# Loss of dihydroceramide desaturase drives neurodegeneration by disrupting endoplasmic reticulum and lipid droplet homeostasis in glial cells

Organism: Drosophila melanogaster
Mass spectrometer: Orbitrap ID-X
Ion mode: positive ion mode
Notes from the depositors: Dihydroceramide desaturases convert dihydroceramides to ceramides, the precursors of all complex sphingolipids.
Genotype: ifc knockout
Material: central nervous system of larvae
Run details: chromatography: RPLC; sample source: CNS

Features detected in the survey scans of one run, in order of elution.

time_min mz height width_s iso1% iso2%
0.22 338.342 3.6e5 3 23 -
0.22 704.516 6.7e4 64 - -
0.25 440.863 1.7e5 2 - -
0.25 760.585 1.6e5 3 49 12
0.25 732.554 1.3e5 3 52 -
0.25 718.538 1.2e5 3 44 -
0.25 531.408 1.1e5 6 28 -
0.25 784.585 1.0e5 2 56 -
0.25 716.523 9.2e4 4 36 -
0.25 638.809 8.2e4 2 - -
0.25 576.466 8.0e4 8 47 -
0.25 462.845 7.4e4 2 - -
0.25 744.554 7.2e4 3 46 -
0.25 660.489 6.7e4 64 31 -
0.25 742.539 5.2e4 3 45 -
0.25 618.513 4.5e4 6 52 -
0.25 792.568 4.4e4 62 - -
0.26 396.899 3.3e5 58 - -
0.26 223.192 3.3e5 8 - -
0.26 251.223 3.1e5 8 12 -
0.26 418.881 2.9e5 4 - -
0.26 594.845 2.7e5 57 - -
0.26 758.570 2.0e5 3 55 -
0.26 220.935 1.9e5 30 - -
0.26 262.228 1.7e5 2 19 -
0.26 616.827 1.4e5 3 - -
0.26 412.864 1.2e5 58 - -
0.26 460.269 1.1e5 60 23 -
0.26 756.554 1.0e5 3 50 -
0.26 730.538 1.0e5 2 46 -
0.26 434.846 1.0e5 22 - -
0.26 513.843 9.4e4 2 - -
0.26 792.791 9.4e4 8 - -
0.26 206.165 9.3e4 8 - -
0.26 268.104 8.9e4 63 15 -
0.26 581.811 8.8e4 5 - -
0.26 968.754 8.5e4 57 - -
0.26 610.810 8.4e4 57 - -
0.26 405.847 7.9e4 6 - -
0.26 786.601 7.1e4 3 47 -
0.26 616.463 6.3e4 64 38 -
0.26 814.773 6.0e4 3 - -
0.26 274.976 5.8e4 3 - -
0.26 748.542 5.5e4 63 - -
0.26 221.176 5.5e4 9 - -
0.26 632.792 5.4e4 7 - -
0.26 528.411 5.3e4 16 28 -
0.26 572.437 5.2e4 63 - -
0.26 274.274 5.1e4 62 - -
0.26 415.212 5.1e4 9 - -
0.26 990.736 5.0e4 3 - -
0.26 273.917 5.0e4 4 - -
0.26 209.165 4.6e4 11 - -
0.26 241.202 4.5e4 7 - -
0.26 232.929 4.4e4 3 - -
0.26 484.384 4.3e4 59 - -
0.26 530.348 4.3e4 63 - -
0.26 770.809 1.9e5 58 8 -
0.26 946.773 1.6e5 58 - -
0.26 466.817 1.1e5 4 14 -
0.26 490.817 1.0e5 4 17 -
0.26 304.300 6.6e4 62 - -
0.26 509.848 5.1e4 3 - -
0.26 808.756 5.0e4 57 - -
0.26 484.828 4.8e4 3 - -
0.26 495.796 4.7e4 2 - -
0.26 527.859 4.4e4 2 - -
0.26 430.837 4.3e4 4 - -
0.27 1122.736 9.1e4 57 - -
0.27 1144.718 7.2e4 57 - -
0.27 1312.591 7.1e4 4 92 -
0.28 224.176 1.0e5 9 - -
0.28 210.196 1.8e5 8 14 -
0.30 237.171 4.6e4 8 - -
0.30 255.945 1.0e5 59 - -
0.30 448.291 8.9e4 61 - -
0.30 290.259 4.6e4 7 - -
0.32 260.152 5.7e4 4 - -
0.32 970.942 4.4e4 53 - -
0.32 293.129 2.9e5 5 13 67
0.32 969.848 7.2e4 57 - -
0.33 279.254 2.7e5 9 15 -
0.33 236.212 2.5e5 8 15 -
0.33 397.993 1.3e5 58 - -
0.33 749.921 1.1e5 57 - -
0.33 222.029 7.4e4 57 - -
0.33 212.212 5.8e4 9 - -
0.34 260.212 1.0e5 9 17 -
0.34 234.196 8.0e4 9 - -
0.34 281.270 6.1e4 10 - -
0.34 252.207 6.4e4 10 21 -
0.35 287.200 2.1e5 5 14 34
0.35 277.239 1.2e5 9 19 -
0.35 771.903 1.0e5 57 - -
0.35 573.957 9.1e4 57 - -
0.35 216.126 7.1e4 6 - -
0.35 239.187 4.9e4 9 - -
0.36 249.207 6.7e4 10 16 -
0.39 390.882 1.2e5 59 - -
0.60 786.774 7.1e4 58 - -
0.61 764.792 1.0e5 58 - -
0.65 1299.794 5.0e4 56 - -
0.67 947.866 1.3e5 57 - -
0.72 1100.754 1.2e5 58 - -
0.73 528.899 2.7e5 58 - -
0.73 566.846 1.7e5 58 - -
0.73 1254.736 6.7e4 54 - -
0.74 1276.718 7.0e4 57 - -
0.75 1078.772 1.2e5 58 11 -
0.75 1298.700 6.1e4 57 - -
0.77 704.863 2.1e5 58 - -
0.78 902.809 1.8e5 58 - -
0.78 925.885 9.4e4 56 - -
0.79 1101.848 5.3e4 57 - -
0.79 1321.776 4.8e4 57 - -
0.81 880.827 1.3e5 58 - -
0.81 1056.791 6.9e4 57 - -
0.85 742.811 7.7e4 58 - -
0.90 1116.720 4.3e4 56 - -
0.95 531.408 2.4e5 2 36 -
0.95 576.466 1.6e5 2 - -
0.95 618.513 1.1e5 2 - -
0.95 632.528 8.4e4 2 - -
0.95 758.570 5.2e4 2 - -
0.96 332.331 8.0e4 62 - -
1.02 1138.702 4.5e4 57 - -
1.06 588.828 1.3e5 59 - -
1.06 198.953 5.9e4 58 - -
1.07 924.791 1.9e5 58 - -
1.07 1145.812 6.4e4 57 - -
1.08 1123.830 8.0e4 57 - -
1.14 748.827 3.2e5 59 - -
1.15 940.757 6.8e4 57 - -
1.15 962.739 5.7e4 57 - -
1.20 806.035 5.4e4 4 - -
1.20 960.016 5.3e4 4 22 -
1.21 387.720 1.1e5 4 37 -
1.21 784.053 1.0e5 4 22 -
1.21 630.071 7.0e4 3 20 -
1.21 981.998 5.0e4 3 23 -
1.22 653.147 7.3e4 4 27 -
1.22 584.089 6.3e4 4 23 -
1.22 405.010 1.2e5 4 11 -
1.22 666.132 1.1e5 4 - -
1.22 1016.044 8.5e4 3 29 -
1.22 1038.025 6.3e4 3 - -
1.22 862.062 5.7e4 3 32 -
1.23 840.080 2.0e5 3 32 8
1.23 315.204 1.5e5 4 52 -
1.24 385.342 2.6e5 4 21 -
1.24 786.164 4.7e4 4 31 -
1.24 397.306 4.6e4 3 - -
1.24 810.911 4.4e4 3 - -
1.24 424.306 2.1e5 4 27 -
1.24 406.785 2.0e5 4 12 -
1.24 265.196 1.8e5 4 31 -
1.24 489.115 1.2e5 3 - -
1.24 712.417 8.2e4 3 87 -
1.24 612.965 8.1e4 2 - -
1.24 529.309 7.7e4 5 68 -
1.24 634.947 6.3e4 3 - -
1.24 613.159 6.0e4 4 - -
1.24 410.713 4.4e4 5 - -
1.25 437.001 9.5e4 2 - -
1.25 306.095 9.3e4 2 - -
1.25 458.983 9.0e4 3 - -
1.25 260.053 8.1e4 3 - -
1.25 335.074 6.8e4 3 - -
1.25 684.256 5.7e4 3 32 -
1.25 261.037 5.2e4 3 - -
1.25 552.303 4.7e4 4 - -
1.26 345.238 2.8e5 4 20 -
1.26 447.068 7.7e4 3 - -
1.26 364.065 7.6e4 3 - -
1.26 418.990 5.8e4 2 - -
1.26 565.361 5.5e4 3 - -
1.26 521.067 5.2e4 2 - -
1.26 362.759 3.3e5 3 47 -
1.26 352.063 1.6e5 3 - -
1.26 283.166 1.4e5 3 34 -
1.26 239.225 1.2e5 2 - -
1.26 456.793 1.0e5 4 61 -
1.26 228.178 9.5e4 3 22 -
1.26 290.174 7.5e4 3 - -
1.26 225.016 7.1e4 3 - -
1.26 362.086 6.6e4 3 - -
1.26 324.059 5.1e4 3 - -
1.26 241.222 5.0e4 2 - -
1.26 477.309 4.8e4 3 - -
1.26 304.079 4.5e4 3 - -
1.26 432.280 4.5e4 4 - -
1.27 565.325 3.6e5 3 35 5
1.27 455.348 1.8e5 3 26 -
1.27 804.513 1.7e5 2 45 30
1.27 322.212 1.5e5 2 40 -
1.27 407.287 9.0e4 5 - -
1.27 643.416 8.4e4 4 38 -
1.27 579.340 7.1e4 4 - -
1.27 522.203 6.2e4 3 - -
1.27 324.217 5.6e4 4 - -
1.27 480.965 5.4e4 2 - -
1.28 217.129 1.8e5 2 - -
1.28 496.349 1.4e5 3 27 -
1.28 239.106 1.1e5 3 - -
1.28 247.140 1.0e5 2 - -
1.28 216.063 8.7e4 3 - -
1.28 261.156 8.4e4 2 - -
1.28 256.850 7.8e4 4 - -
1.28 724.511 5.6e4 5 - -
1.28 203.114 5.6e4 2 - -
1.28 460.853 4.8e4 2 - -
1.28 418.881 4.7e4 2 - -
1.28 266.160 4.7e4 3 - -
1.28 230.150 4.5e4 2 - -
1.28 230.186 1.0e5 3 - -
1.28 686.098 8.7e4 3 - -
1.28 293.191 8.1e4 3 - -
1.28 360.150 7.2e4 2 - -
1.28 544.918 4.3e4 2 - -
1.29 283.019 3.6e5 4 7 -
1.29 370.052 1.7e5 3 - -
1.29 502.824 9.5e4 2 - -
1.29 527.158 7.9e4 3 - -
1.29 377.142 6.6e4 2 - -
1.29 336.944 5.1e4 2 - -
1.29 305.001 3.5e5 4 - -
1.29 605.023 1.7e5 3 - -
1.29 238.045 1.2e5 4 - -
1.29 424.960 9.7e4 3 - -
1.29 392.034 8.5e4 2 - -
1.29 524.806 8.3e4 2 - -
1.29 450.019 7.3e4 3 - -
1.29 582.765 4.8e4 2 - -
1.30 585.374 2.5e5 9 42 -
1.30 216.985 1.1e5 2 - -
1.30 662.981 7.2e4 2 - -
1.30 230.964 6.9e4 3 - -
1.30 379.986 6.1e4 2 - -
1.30 317.060 5.9e4 2 - -
1.30 627.005 5.4e4 2 - -
1.30 322.863 5.2e4 2 - -
1.31 352.055 3.3e5 4 - -
1.31 374.037 3.0e5 4 - -
1.31 600.981 2.9e5 3 - -
1.31 362.876 2.7e5 3 - -
1.31 320.865 2.2e5 3 - -
1.31 266.878 1.6e5 4 - -
1.31 762.621 1.5e5 2 - -
1.31 340.894 1.5e5 3 - -
1.31 462.806 1.4e5 4 - -
1.31 244.896 1.3e5 3 - -
1.31 755.668 1.1e5 2 - -
1.31 542.747 1.1e5 3 - -
1.31 629.401 8.8e4 7 - -
1.31 658.940 8.7e4 2 - -
1.31 464.803 8.6e4 2 - -
1.31 545.020 8.3e4 2 - -
1.31 252.946 7.8e4 2 - -
1.31 290.233 7.3e4 3 - -
1.31 684.964 6.6e4 2 - -
1.31 316.776 3.6e5 3 - -
1.31 400.806 3.5e5 3 - -
1.31 312.782 3.5e5 2 - -
1.31 428.699 3.4e5 2 - -
1.31 342.800 3.3e5 3 - -
1.31 241.155 3.2e5 4 - -
1.31 570.640 3.1e5 2 - -
1.31 546.614 2.9e5 2 - -
1.31 543.023 2.8e5 3 - -
1.31 402.803 2.6e5 3 - -
1.31 658.616 2.5e5 3 - -
1.31 366.826 2.5e5 4 - -
1.31 344.844 2.4e5 3 - -
1.31 391.780 2.3e5 3 37 -
1.31 656.895 2.3e5 2 - -
1.31 542.699 2.3e5 2 - -
1.31 260.027 2.2e5 5 - -
1.31 486.658 2.2e5 2 - -
1.31 596.664 2.2e5 3 - -
1.31 481.023 2.1e5 3 - -
1.31 458.765 2.1e5 4 - -
1.31 844.442 2.0e5 2 - -
1.31 654.898 1.9e5 2 - -
1.31 714.578 1.9e5 3 - -
1.31 842.445 1.9e5 2 - -
1.31 750.507 1.9e5 2 - -
1.31 576.679 1.8e5 2 - -
1.31 777.487 1.8e5 2 - -
1.31 460.762 1.8e5 3 - -
1.31 484.788 1.8e5 3 - -
1.31 746.513 1.7e5 2 - -
1.31 333.965 1.7e5 4 - -
1.31 602.978 1.7e5 3 - -
1.31 518.720 1.7e5 2 - -
1.31 774.530 1.7e5 2 - -
1.31 772.533 1.6e5 2 - -
1.31 658.893 1.6e5 2 - -
1.31 402.755 1.6e5 3 - -
1.31 384.858 1.5e5 4 - -
1.31 578.628 1.5e5 2 - -
1.31 483.020 1.5e5 3 - -
1.31 542.975 1.4e5 2 - -
1.31 198.862 1.4e5 3 - -
1.31 714.854 1.4e5 2 - -
1.31 552.605 1.3e5 2 - -
1.31 682.919 1.3e5 3 - -
1.31 740.877 1.3e5 2 - -
1.31 318.773 1.3e5 2 - -
1.31 636.587 1.2e5 2 - -
1.31 598.937 1.2e5 2 - -
1.31 390.249 1.2e5 3 - -
1.31 355.947 1.2e5 3 - -
1.31 436.688 1.2e5 2 - -
1.31 680.922 1.2e5 3 - -
1.31 904.445 1.1e5 2 - -
1.31 660.661 1.1e5 2 - -
1.31 224.906 1.1e5 4 - -
1.31 516.723 1.1e5 2 - -
1.31 431.995 1.1e5 2 - -
1.31 906.442 1.0e5 2 - -
1.31 578.676 1.0e5 2 - -
1.31 258.865 1.0e5 2 - -
1.31 922.385 1.0e5 2 - -
1.31 624.960 1.0e5 3 - -
1.31 602.702 9.5e4 2 - -
1.31 712.581 9.0e4 2 - -
1.31 718.572 8.7e4 2 - -
1.31 716.851 8.7e4 2 - -
1.31 718.620 8.7e4 2 - -
1.31 660.937 8.6e4 2 - -
1.31 600.705 8.2e4 2 - -
1.31 596.940 8.2e4 2 - -
1.31 520.765 7.8e4 2 - -
1.31 634.637 7.8e4 2 - -
1.31 238.967 7.6e4 2 - -
1.31 311.983 7.5e4 2 - -
1.32 518.673 3.4e5 2 - -
1.32 550.608 3.3e5 2 - -
1.32 692.549 3.3e5 2 - -
1.32 606.569 3.1e5 2 - -
1.32 538.705 3.1e5 3 - -
1.32 324.808 3.1e5 3 - -
1.32 656.619 3.0e5 2 - -
1.32 688.554 3.0e5 2 - -
1.32 460.714 2.9e5 2 - -
1.32 782.442 2.9e5 2 - -
1.32 271.965 2.6e5 3 - -
1.32 370.741 2.5e5 2 - -
1.32 258.170 2.5e5 4 - -
1.32 608.566 2.4e5 2 - -
1.32 748.510 2.3e5 2 - -
1.32 500.681 2.3e5 2 - -
1.32 600.658 2.3e5 3 - -
1.32 376.732 2.0e5 2 - -
1.32 604.572 2.0e5 2 - -
1.32 300.876 2.0e5 3 - -
1.32 866.424 1.8e5 2 - -
1.32 484.741 1.8e5 3 - -
1.32 716.575 1.8e5 2 - -
1.32 628.599 1.8e5 2 - -
1.32 565.005 1.7e5 3 - -
1.32 864.427 1.7e5 2 - -
1.32 780.445 1.6e5 2 - -
1.32 622.963 1.6e5 3 - -
1.32 426.830 1.5e5 7 - -
1.32 846.439 1.5e5 2 - -
1.32 318.227 1.5e5 4 - -
1.32 654.622 1.5e5 2 - -
1.32 494.646 1.5e5 2 - -
1.32 694.546 1.4e5 2 - -
1.32 666.525 1.4e5 2 - -
1.32 770.536 1.3e5 2 - -
1.32 556.643 1.3e5 2 - -
1.32 868.421 1.3e5 2 - -
1.32 284.841 1.2e5 4 - -
1.32 442.816 1.2e5 3 - -
1.32 686.557 1.2e5 2 - -
1.32 738.880 1.0e5 2 - -
1.32 660.613 1.0e5 2 - -
1.32 948.409 9.3e4 2 - -
1.32 668.522 9.1e4 2 - -
1.32 260.815 8.9e4 3 - -
1.32 772.813 8.6e4 2 - -
1.32 413.906 8.4e4 3 - -
1.32 328.853 8.3e4 5 - -
1.32 447.838 8.3e4 2 - -
1.32 513.390 7.4e4 3 - -
1.32 950.406 7.4e4 2 - -
1.33 264.899 3.6e5 4 - -
1.33 442.722 2.9e5 2 - -
1.33 380.770 2.7e5 2 - -
1.33 360.788 2.6e5 3 - -
1.33 498.684 2.6e5 2 - -
1.33 322.811 2.5e5 3 - -
1.33 566.671 2.3e5 2 - -
1.33 384.764 2.3e5 3 - -
1.33 568.668 2.2e5 2 - -
1.33 549.010 2.2e5 3 - -
1.33 464.752 2.2e5 3 - -
1.33 478.702 2.0e5 3 - -
